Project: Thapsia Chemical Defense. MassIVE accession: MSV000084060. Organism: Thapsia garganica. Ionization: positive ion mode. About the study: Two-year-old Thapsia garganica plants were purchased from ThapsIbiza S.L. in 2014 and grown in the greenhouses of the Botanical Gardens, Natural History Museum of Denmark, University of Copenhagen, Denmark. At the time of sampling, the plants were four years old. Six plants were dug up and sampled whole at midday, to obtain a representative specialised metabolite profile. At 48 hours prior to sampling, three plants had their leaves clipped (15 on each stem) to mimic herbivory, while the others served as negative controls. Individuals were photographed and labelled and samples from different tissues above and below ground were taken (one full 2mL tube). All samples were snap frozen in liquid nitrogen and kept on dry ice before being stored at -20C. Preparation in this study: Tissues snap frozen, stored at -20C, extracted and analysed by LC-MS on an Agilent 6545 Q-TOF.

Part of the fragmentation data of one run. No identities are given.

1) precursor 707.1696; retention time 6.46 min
60.0434 2
298.0781 2
317.2101 2
448.1344 1
453.3261 1
659.3525 1
672.1747 2
672.5207 1
672.5683 1
689.4595 1
707.1697 100

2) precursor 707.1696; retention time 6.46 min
181.0827 9
269.0988 13
272.3259 3
335.1840 3
337.1643 6
358.0668 3
463.9722 3
465.2794 7
465.3295 4
477.3244 4
490.3789 4
519.3680 3
703.1725 3
707.1710 100

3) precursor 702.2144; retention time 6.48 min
73.0464 100
147.0649 39
149.0454 10
207.0325 36
221.0859 7
223.0618 39
266.9995 89
267.9991 8
281.0511 77
282.0514 10
324.9826 5
339.0369 13
341.0179 78
355.0700 89

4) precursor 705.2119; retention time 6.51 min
281.0516 17
298.0835 40
357.0720 25
372.1035 40
373.1002 100
374.1039 27
431.0841 26
432.0815 24
445.1179 29
447.1174 45
448.1139 21
465.1304 29
670.1777 34
705.2097 76

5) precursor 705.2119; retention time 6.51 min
73.0459 100
149.0629 24
223.0636 23
267.0005 31
268.0019 19
281.0481 54
284.0497 41
342.0155 20
343.0165 62
344.0148 20
355.0702 45
356.0660 26
357.0728 52
358.0688 31

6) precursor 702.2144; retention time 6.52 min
45.0151 16
57.0322 8
73.0462 100
101.0716 7
147.0647 29
207.0325 34
223.0643 25
265.0201 9
266.9997 54
281.0513 46
341.0186 53
342.1915 7
355.0712 61
356.0683 10

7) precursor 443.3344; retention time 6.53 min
124.1363 13
261.1313 31
261.1847 5
443.3365 100

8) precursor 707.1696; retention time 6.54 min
68.9171 16
123.0773 39
137.0831 40
193.0840 37
221.0790 77
299.1968 59
301.0511 24
335.1434 34
363.1394 71
517.3242 16
535.5178 15
595.4689 29
684.9322 23
707.1737 100

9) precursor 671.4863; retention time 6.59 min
101.0688 3
418.2621 2
501.3655 2
502.3603 5
519.3673 2
531.3640 8
583.3994 13
584.3906 4
600.3966 2
653.4725 6
654.4448 4
654.4781 4
663.0597 2
671.4881 100

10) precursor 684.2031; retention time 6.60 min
73.0466 100
147.0662 23
207.0320 32
221.0837 43
223.0592 5
267.0009 36
281.0520 16
339.0375 10
341.0191 57
341.0909 5
342.0137 8
343.0295 6
349.2285 7
355.0699 13

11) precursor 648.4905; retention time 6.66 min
85.0632 22
147.0398 26
202.1240 3
241.7356 3
257.2456 8
257.3071 2
314.2768 10
335.2171 24
336.2173 9
392.2518 23
502.6869 4
508.3625 5
511.8986 14
648.4883 100

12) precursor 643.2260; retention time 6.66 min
78.9445 3
79.0530 3
99.0799 9
102.0881 5
197.0781 3
313.2726 5
363.2520 10
468.2410 2
507.4032 18
508.1446 3
508.4106 7
589.4919 5
641.3336 4
643.2295 100

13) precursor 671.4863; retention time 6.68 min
97.1030 10
119.0850 39
184.9953 8
198.0922 8
225.0732 7
263.1330 2
299.7916 3
335.1465 10
335.2967 4
389.2274 3
487.8173 2
543.3661 100
544.3578 6
544.8055 3

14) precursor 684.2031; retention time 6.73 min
73.0309 6
73.0475 11
102.0897 5
147.0650 10
221.0836 34
281.0498 21
295.1017 26
341.0184 33
355.0687 64
356.0673 5
400.9792 5
415.0355 9
429.0883 100
684.2023 58

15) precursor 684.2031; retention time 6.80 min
85.0989 11
207.0299 13
209.0112 12
221.0833 30
266.9984 8
281.0499 15
341.0159 8
352.9701 6
355.0705 21
356.0636 12
415.0349 11
429.0897 100
489.0539 7
684.2028 77

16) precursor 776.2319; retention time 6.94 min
143.1009 23
147.0654 26
281.0520 24
355.0699 45
371.1029 100
372.0979 37
389.1110 46
415.0369 27
423.3497 36
429.0854 49
445.1183 66
519.1406 29
741.1929 68
776.2326 100

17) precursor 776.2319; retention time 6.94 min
73.0458 61
84.0869 23
207.0285 9
209.0120 9
223.0597 4
266.9988 89
281.0508 37
297.8385 8
339.0348 5
339.7480 3
341.0181 100
355.0686 56
355.6628 4
429.0876 26

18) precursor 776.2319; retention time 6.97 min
172.1415 26
199.9843 16
223.0614 72
241.2738 10
266.9977 100
281.0516 55
281.6895 15
341.0182 16
355.0724 78
355.1029 16
373.0352 37
415.0301 89
429.0132 8
704.5289 42

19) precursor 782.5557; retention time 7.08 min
60.0442 58
60.0817 2
101.0716 24
102.0908 100
102.1290 4
103.0924 4
547.3987 5
561.3777 2

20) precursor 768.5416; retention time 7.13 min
88.0755 92
199.0372 3
269.1740 20
269.2437 1
322.7141 3
681.4608 1
741.7814 4
763.6051 3
768.5442 100

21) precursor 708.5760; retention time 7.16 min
59.9933 1
60.0421 12
101.0578 7
101.0700 22
101.1087 1
102.0911 100
102.1411 3
103.0923 6
589.4746 5

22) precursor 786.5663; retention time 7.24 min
102.0913 100
102.1404 3
114.0906 36
284.8494 1
458.3235 16
458.4164 2

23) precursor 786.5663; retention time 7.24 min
60.0444 100
60.0739 5
102.0899 38
102.1295 2
269.1901 4
424.2816 31
424.3232 7
424.3944 2
439.1659 15
439.1895 3
613.5034 3
631.0705 11
760.6460 13
786.5594 26

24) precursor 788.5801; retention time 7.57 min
60.0436 100
60.0732 3
87.0421 18
101.0705 5
102.0896 13
177.8690 2
686.2363 1

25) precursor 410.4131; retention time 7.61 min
74.0950 35
130.1564 36
131.1640 31
175.1127 6
186.2194 100
187.2251 56

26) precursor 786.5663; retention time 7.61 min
60.0443 100
60.0789 2
60.0923 1
101.0678 11
102.0910 61
368.1287 19
640.8082 2
786.5679 4

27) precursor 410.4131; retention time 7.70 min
45.0341 12
186.2217 36
187.2254 100
188.2385 3
195.1243 12
355.4123 4

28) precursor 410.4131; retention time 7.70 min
57.0682 62
128.1411 18
131.1614 13
166.0665 16
186.2203 100
187.2238 44

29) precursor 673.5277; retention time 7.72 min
45.0319 8
111.1164 100
177.1096 7
203.2248 22
243.0291 55
324.7706 9
448.1685 3
473.2477 37
548.9723 2
673.5185 9

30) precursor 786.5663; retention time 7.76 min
60.0440 80
102.0907 100
102.1356 6
223.0594 24
297.0797 15
429.0904 20
445.1160 7
507.4010 14
603.2260 15
649.5488 6
650.7734 9
653.4467 7
781.3349 36
782.1378 4

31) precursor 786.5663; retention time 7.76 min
60.0441 100
81.0686 30
90.0527 13
101.0673 17
116.0945 45
116.1326 7
251.0064 31
281.0523 44
307.1602 20
327.0044 11
327.0351 6
337.7704 5
355.0682 47
359.2189 9

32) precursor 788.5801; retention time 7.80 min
60.0434 11
102.0911 100
102.1272 5
103.0935 8
309.1539 5
327.3164 2
372.0977 4
455.1896 3
515.1940 4
530.2161 7
531.3034 2
788.5829 23

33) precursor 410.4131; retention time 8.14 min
60.0445 18
60.0724 2
186.2218 100
187.2236 56
187.8454 8
188.2265 14

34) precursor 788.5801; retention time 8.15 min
60.0439 47
60.0785 2
102.0910 100
102.1389 3
103.0640 1
593.8809 1
690.2473 3
788.5821 32

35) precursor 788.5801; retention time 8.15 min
60.0438 70
60.0828 1
88.0751 4
101.0723 11
101.1088 2
101.8906 1
102.0911 100
102.1297 5
124.0497 2
267.0705 1
313.2775 1
615.4919 2
728.3734 4
772.3307 1

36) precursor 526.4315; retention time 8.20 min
133.0842 29
235.0370 7
327.2039 71
327.2734 4
327.6920 3
419.7313 2
465.3843 9
469.0591 1
491.3724 9
509.4104 31
509.4535 6
509.4949 2
509.7545 2
526.4335 100

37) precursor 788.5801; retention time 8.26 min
60.0437 69
60.0829 2
61.9332 2
87.0425 12
101.0683 11
101.0887 1
102.0907 100
102.1245 5
102.1366 4
395.3649 6
492.3847 1
576.3103 2
684.0113 6

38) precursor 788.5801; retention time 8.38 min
60.0439 34
101.9365 6
102.0911 100
102.1419 4
435.3833 3
575.4972 3
576.8171 5
788.5812 12

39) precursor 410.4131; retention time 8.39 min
131.1629 9
186.2218 100
186.8042 3
186.8427 1
187.2242 59
189.2310 10
195.9006 6
195.9634 4
196.2243 6
323.0489 3

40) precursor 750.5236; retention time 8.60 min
60.0419 1
88.0756 100
88.1205 3
89.0809 4
186.2198 6
382.2892 1
548.6601 1
663.4471 2
750.5208 31

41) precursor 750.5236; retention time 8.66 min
60.0425 82
81.0928 12
88.0745 100
92.0871 16
248.9423 2
704.5665 7

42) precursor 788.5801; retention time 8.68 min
59.9769 1
60.0436 51
87.0432 4
102.0909 100
102.1421 2
103.0953 12
145.0865 5
223.7458 1
261.2188 4
396.3715 4
396.3900 1
482.4424 1
575.5012 2

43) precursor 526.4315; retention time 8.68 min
177.8824 14
191.0427 2
283.1801 22
327.2003 86
327.2892 2
327.3163 1
327.6813 4
453.9367 3
465.3845 10
509.4091 11
509.4532 2
523.4785 7
526.4354 100

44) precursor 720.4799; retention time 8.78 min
60.0434 50
60.0843 2
65.9511 6
102.0906 100
281.7985 5
451.4081 4

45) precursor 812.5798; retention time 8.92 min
60.0437 100
60.0756 5
78.0497 2
102.0891 29
102.1185 2
245.1214 4
490.6873 4
650.3559 8

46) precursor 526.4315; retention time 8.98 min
45.0320 12
48.0595 8
89.0598 23
89.0878 2
283.1759 17
283.2105 3
309.1945 22
327.2015 47
327.6732 6
328.7689 3
452.9947 4
509.3966 3
509.6987 5
526.4351 100

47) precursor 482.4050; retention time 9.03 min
133.0872 6
185.9552 2
283.1771 100
283.2859 2
283.8195 3
284.1662 5
421.3491 4
465.3766 16
482.4073 55

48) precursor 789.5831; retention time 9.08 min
60.0439 100
60.0813 3
61.0423 9
101.0704 4
102.0905 45
102.1414 2
103.0930 18
159.0654 2
411.3643 5
685.4001 2

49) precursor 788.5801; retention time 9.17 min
60.0443 55
60.0828 2
101.0698 2
102.0666 1
102.0908 100
102.1299 3
221.0819 3
575.5030 2
788.5797 28

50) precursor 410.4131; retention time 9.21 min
186.2213 54
186.8610 3
187.0358 3
187.2243 100
187.7931 7
187.8640 2
188.2416 19
202.9097 31

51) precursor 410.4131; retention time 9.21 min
58.8060 2
74.0947 19
90.7918 2
118.4754 13
118.4902 3
129.7145 3
132.2045 6
186.2213 77
186.3134 5
186.3286 2
187.2256 100
187.2769 5
187.3105 1
187.3857 4

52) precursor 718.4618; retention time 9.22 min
61.0425 90
61.0849 6
85.9430 3
101.0710 100
101.1044 11
101.1226 6
186.2274 14
189.1260 19
603.5940 8

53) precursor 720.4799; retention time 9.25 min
60.0441 66
60.0844 2
102.0715 16
102.0922 100
103.0942 19
399.3276 12
514.5844 5
575.9096 5
670.2946 2
720.4755 18

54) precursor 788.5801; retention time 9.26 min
60.0439 50
60.0829 3
88.0739 5
102.0909 100
102.1284 8
102.1407 4
103.0943 5
104.0487 1
307.2650 5
788.5831 23

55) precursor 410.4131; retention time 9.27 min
119.0363 4
177.1140 6
186.2201 100
186.8750 4
187.2217 22
188.2249 42
189.2309 18

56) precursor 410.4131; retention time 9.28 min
57.0685 25
90.0732 9
130.1575 18
131.1577 17
186.2202 67
187.2244 100
370.2184 6
370.6706 1

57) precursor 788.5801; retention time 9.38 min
60.0442 27
60.0756 2
61.0418 2
102.0908 100
102.1418 2
788.5819 19

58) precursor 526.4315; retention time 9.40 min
89.0599 7
123.9152 3
177.1104 9
239.1479 14
325.6872 3
327.2012 48
328.1112 11
328.2069 11
328.2242 7
330.1024 3
330.7650 4
509.4067 25
523.1259 3
526.4337 100

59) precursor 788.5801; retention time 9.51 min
59.0470 2
60.0440 96
60.0815 3
87.0420 2
89.0782 5
101.0720 15
101.1172 1
101.9900 2
102.0907 100
102.1410 3
103.0710 1
103.0951 2
203.1307 2
466.3929 1

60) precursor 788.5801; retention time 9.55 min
60.0442 46
60.0801 2
101.0715 5
102.0911 100
102.1417 3
575.5024 1
788.5789 28
